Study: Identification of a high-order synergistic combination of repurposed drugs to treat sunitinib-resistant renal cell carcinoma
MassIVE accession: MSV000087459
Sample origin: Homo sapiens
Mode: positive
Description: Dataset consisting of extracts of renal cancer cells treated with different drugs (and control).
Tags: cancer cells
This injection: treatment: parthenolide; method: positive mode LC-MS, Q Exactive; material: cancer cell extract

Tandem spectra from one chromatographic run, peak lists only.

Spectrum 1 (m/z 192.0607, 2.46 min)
strong (>30%): 146.0291 128.0186
medium (5-30%): 118.0343 110.0082 105.0029 100.0241 86.9926 82.0138
weak (<5%): 151.0345 129.0195 123.0132 68.9824

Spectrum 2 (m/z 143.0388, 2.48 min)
strong (>30%): 88.0231 79.0180
medium (5-30%): 120.0230 84.9597 70.0128 56.9653
weak (<5%): 102.9699 97.0282 97.0073 61.0075

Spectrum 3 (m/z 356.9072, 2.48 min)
strong (>30%): 288.9210 220.9336 90.9766
weak (<5%): 347.7220 328.8925 315.2171 306.9117 86.0688

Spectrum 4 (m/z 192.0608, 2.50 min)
strong (>30%): 146.0291 128.0186
medium (5-30%): 118.0343 110.0082 105.0029 100.0241 86.9926 82.0138
weak (<5%): 151.0345 129.0196 123.0132 68.9824

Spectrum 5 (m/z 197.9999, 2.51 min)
strong (>30%): 198.0000 174.9842
medium (5-30%): 176.0126 158.0022 156.9739 125.0020 106.9916
weak (<5%): 179.9894 175.9819 151.9590 144.9658 133.9495 126.9549 116.0012 115.9629 97.0071

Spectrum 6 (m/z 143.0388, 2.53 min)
strong (>30%): 88.0231 79.0180
medium (5-30%): 120.0230 84.9597 70.0128 56.9652
weak (<5%): 102.9699 97.0282 97.0073 61.0076

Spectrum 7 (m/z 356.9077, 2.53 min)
strong (>30%): 288.9205 220.9336 90.9765
medium (5-30%): 328.8910
weak (<5%): 315.8820 220.9543 192.7680

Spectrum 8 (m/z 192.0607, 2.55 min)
strong (>30%): 146.0291 128.0186
medium (5-30%): 118.0344 110.0082 105.0029 100.0241 86.9927 82.0139
weak (<5%): 151.0347 129.0197 123.0133 68.9825

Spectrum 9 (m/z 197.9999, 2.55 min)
strong (>30%): 198.0000 174.9842
medium (5-30%): 176.0126 158.0019 125.0020 106.9915
weak (<5%): 192.9954 179.9892 175.9832 163.9231 156.9744 151.9606 144.9651 133.9493 126.9546 115.9639 97.0076 78.9970 56.9653 53.9395

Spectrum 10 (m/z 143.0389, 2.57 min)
strong (>30%): 88.0231 79.0180
medium (5-30%): 120.0229 84.9597 70.0128 56.9652
weak (<5%): 102.9699 97.0073 61.0075

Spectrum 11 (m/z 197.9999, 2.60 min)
strong (>30%): 197.9999 174.9841
medium (5-30%): 176.0123 158.0020 156.9740 126.9546 125.0020 106.9915
weak (<5%): 179.9889 175.9852 151.9606 148.0171 144.9652 133.9741 115.9635 97.9908 97.0071 78.9969 53.9395

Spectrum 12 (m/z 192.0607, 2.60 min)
strong (>30%): 146.0291 128.0186
medium (5-30%): 118.0342 110.0081 105.0028 100.0240 86.9926 82.0138
weak (<5%): 169.0446 151.0346 129.0196 123.0134 68.9824

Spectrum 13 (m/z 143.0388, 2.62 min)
strong (>30%): 88.0231 79.0180
medium (5-30%): 84.9597 70.0128 56.9653
weak (<5%): 120.0229 97.0073 61.0075

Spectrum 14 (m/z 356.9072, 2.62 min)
strong (>30%): 288.9206 220.9334 90.9766
weak (<5%): 326.9178 287.8824 221.9423 176.9063 164.0530

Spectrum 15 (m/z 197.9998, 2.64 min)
strong (>30%): 197.9999 174.9841
medium (5-30%): 176.0125 158.0020 156.9745 125.0019 106.9915
weak (<5%): 179.9897 175.9838 151.9599 144.9651 133.9739 133.9489 126.9547 97.0073 78.9971 53.9396

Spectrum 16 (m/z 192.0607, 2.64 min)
strong (>30%): 146.0291 128.0186
medium (5-30%): 118.0343 110.0082 105.0029 100.0241 86.9927 82.0138
weak (<5%): 151.0346 129.0194 123.0132 68.9824

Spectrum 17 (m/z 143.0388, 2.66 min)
strong (>30%): 88.0231 79.0180
medium (5-30%): 84.9597 70.0128 56.9653
weak (<5%): 120.0230 97.0073 61.0075

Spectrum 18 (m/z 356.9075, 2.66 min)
strong (>30%): 288.9204 220.9337 90.9766
weak (<5%): 328.8907 306.9108 286.0593 161.1215 92.0005

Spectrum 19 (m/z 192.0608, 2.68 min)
strong (>30%): 146.0291 128.0186
medium (5-30%): 118.0343 110.0082 105.0029 100.0241 86.9926 82.0139
weak (<5%): 169.0452 151.0346 129.0195 123.0134 68.9824

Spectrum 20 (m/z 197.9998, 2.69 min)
strong (>30%): 197.9998 174.9842
medium (5-30%): 176.0124 158.0021 156.9746 125.0020 106.9916
weak (<5%): 179.9885 176.9883 175.9837 151.9586 144.9650 126.9546 97.0072 76.0897

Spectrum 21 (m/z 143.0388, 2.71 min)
strong (>30%): 88.0231 79.0180
medium (5-30%): 120.0230 84.9597 70.0128 56.9653
weak (<5%): 97.0282 97.0073 61.0075

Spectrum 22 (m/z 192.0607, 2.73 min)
strong (>30%): 146.0291 128.0186
medium (5-30%): 118.0343 110.0082 105.0029 100.0241 86.9927 82.0138
weak (<5%): 151.0346 129.0196 123.0130 68.9824

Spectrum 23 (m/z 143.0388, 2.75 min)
strong (>30%): 88.0231 79.0180
medium (5-30%): 120.0230 84.9597 70.0128 56.9653
weak (<5%): 97.0073 61.0075

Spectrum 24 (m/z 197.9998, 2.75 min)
strong (>30%): 198.0000 174.9842
medium (5-30%): 176.0121 158.0025 156.9743 125.0019 106.9916
weak (<5%): 179.9891 151.9597 144.9652 133.9493 126.9548 123.9652 115.9642 105.9547 97.0073 78.9970 56.9652

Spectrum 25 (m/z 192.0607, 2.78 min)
strong (>30%): 146.0292 128.0186
medium (5-30%): 118.0344 110.0082 105.0029 100.0241 86.9927 82.0139
weak (<5%): 151.0346 129.0199 123.0134 68.9824

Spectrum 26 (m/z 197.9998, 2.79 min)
strong (>30%): 197.9999 174.9842
medium (5-30%): 176.0125 158.0020 125.0019 106.9915
weak (<5%): 175.9832 173.9997 156.9740 144.9654 133.9738 133.9492 126.9548 115.9635 97.0074 74.9379 56.9651 53.9395

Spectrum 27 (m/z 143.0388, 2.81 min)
strong (>30%): 88.0231 79.0180
medium (5-30%): 70.0128 56.9653
weak (<5%): 120.0230 97.0282 84.9597 61.0075

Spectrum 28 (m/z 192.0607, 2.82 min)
strong (>30%): 146.0291 128.0186
medium (5-30%): 118.0343 110.0082 105.0029 100.0241 86.9926 82.0138
weak (<5%): 151.0345 129.0198 123.0132 68.9824

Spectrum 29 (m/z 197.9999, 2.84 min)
strong (>30%): 197.9999 174.9842
medium (5-30%): 176.0127 158.0023 156.9739 125.0019 106.9915
weak (<5%): 179.9895 175.9838 144.9655 133.9741 126.9549 115.9634 97.9912 97.0075 78.9972

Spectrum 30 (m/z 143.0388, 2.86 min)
strong (>30%): 88.0231 79.0179
medium (5-30%): 70.0128 56.9652
weak (<5%): 120.0229 97.0073 84.9597 61.0075

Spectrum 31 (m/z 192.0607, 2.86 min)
strong (>30%): 146.0291 128.0186
medium (5-30%): 118.0343 110.0081 105.0029 100.0240 86.9926 82.0138
weak (<5%): 169.0452 151.0345 129.0199 123.0134 68.9824

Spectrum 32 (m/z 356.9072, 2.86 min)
strong (>30%): 288.9205 220.9336 90.9765
weak (<5%): 338.8700 328.8903 318.8094 184.9621 142.1085 59.9605 58.0652 50.0290

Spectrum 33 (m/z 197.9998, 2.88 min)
strong (>30%): 198.0000 174.9842
medium (5-30%): 176.0126 158.0020 156.9742 125.0019 106.9917
weak (<5%): 192.9941 179.9896 175.9838 144.9653 133.9494 126.9548 115.9636 97.0074 86.9730 78.9971 56.9652

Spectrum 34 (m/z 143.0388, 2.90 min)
strong (>30%): 88.0231 79.0180
medium (5-30%): 120.0230 70.0128 56.9653
weak (<5%): 97.0073 84.9597 61.0075

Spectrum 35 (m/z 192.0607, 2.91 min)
strong (>30%): 146.0291 128.0186
medium (5-30%): 151.0345 118.0342 110.0081 105.0029 100.0241 86.9926 82.0138
weak (<5%): 129.0195 123.0133 68.9824

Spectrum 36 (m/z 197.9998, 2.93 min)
strong (>30%): 198.0001 174.9842 125.0019
medium (5-30%): 176.0126 158.0020 156.9744 106.9916
weak (<5%): 192.9944 179.9902 175.9845 151.9603 144.9656 133.9741 133.9493 126.9548 115.9635 97.9913 97.0073 78.9969 56.9654

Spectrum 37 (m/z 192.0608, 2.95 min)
strong (>30%): 146.0291 128.0186
medium (5-30%): 118.0343 110.0082 105.0029 100.0241 86.9926 82.0139
weak (<5%): 151.0346 129.0194 123.0132 68.9824

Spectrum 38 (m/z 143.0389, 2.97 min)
strong (>30%): 88.0231 79.0180
medium (5-30%): 70.0128 56.9653
weak (<5%): 120.0230 97.0282 84.9597 61.0075

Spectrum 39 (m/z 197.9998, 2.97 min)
strong (>30%): 197.9998 174.9841
medium (5-30%): 176.0121 158.0021 125.0020 106.9915
weak (<5%): 176.9876 175.9834 156.9736 148.0189 144.9651 137.1285 126.9543 115.9634 97.9911 97.0072 78.9972 56.9651

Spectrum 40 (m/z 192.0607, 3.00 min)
strong (>30%): 146.0291 128.0186
medium (5-30%): 118.0343 110.0081 105.0029 100.0241 86.9926 82.0138
weak (<5%): 151.0345 129.0197 123.0132 68.9824

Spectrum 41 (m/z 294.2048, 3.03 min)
strong (>30%): 270.9533
medium (5-30%): 294.2066 271.9533 242.9583 90.9767
weak (<5%): 248.9393 173.0261 163.0473 84.8857

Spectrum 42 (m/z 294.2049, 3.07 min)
strong (>30%): 270.9534
medium (5-30%): 294.2062 271.9540 242.9585 90.9766

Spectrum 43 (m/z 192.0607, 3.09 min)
strong (>30%): 146.0291 128.0186
medium (5-30%): 118.0343 110.0082 105.0028 100.0241 86.9926 82.0138
weak (<5%): 169.0447 151.0345 129.0197 123.0133 68.9824

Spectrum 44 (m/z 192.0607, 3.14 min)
strong (>30%): 146.0291 128.0186
medium (5-30%): 151.0345 118.0343 110.0082 105.0029 100.0241 86.9927 82.0138
weak (<5%): 169.0452 129.0197 123.0133 68.9824

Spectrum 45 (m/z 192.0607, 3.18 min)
strong (>30%): 146.0291 128.0186
medium (5-30%): 118.0342 110.0082 105.0029 100.0241 86.9927 82.0138
weak (<5%): 151.0344 129.0195 123.0135 68.9824

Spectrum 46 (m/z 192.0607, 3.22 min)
strong (>30%): 146.0291 128.0186
medium (5-30%): 118.0343 110.0082 105.0029 100.0241 86.9926 82.0139
weak (<5%): 169.0448 151.0346 129.0195 123.0133 68.9824

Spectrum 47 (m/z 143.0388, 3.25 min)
strong (>30%): 88.0231 79.0179
medium (5-30%): 70.0128 56.9652
weak (<5%): 120.0229 84.9597 61.0075

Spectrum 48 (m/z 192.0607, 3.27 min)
strong (>30%): 146.0291 128.0186
medium (5-30%): 151.0344 118.0343 110.0081 105.0028 100.0241 86.9926 82.0138
weak (<5%): 129.0193 123.0134 68.9824

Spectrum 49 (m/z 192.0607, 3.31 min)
strong (>30%): 146.0291 128.0185
medium (5-30%): 151.0345 118.0343 110.0081 105.0029 100.0240 86.9926 82.0138
weak (<5%): 169.0448 129.0191 123.0130 68.9824

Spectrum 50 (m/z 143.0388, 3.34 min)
strong (>30%): 88.0231 79.0180
medium (5-30%): 70.0128 56.9653
weak (<5%): 120.0230 84.9597 61.0076

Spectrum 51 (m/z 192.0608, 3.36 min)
strong (>30%): 146.0291 128.0186
medium (5-30%): 151.0345 118.0343 110.0082 105.0029 100.0241 86.9926 82.0138
weak (<5%): 129.0194 123.0132 68.9824
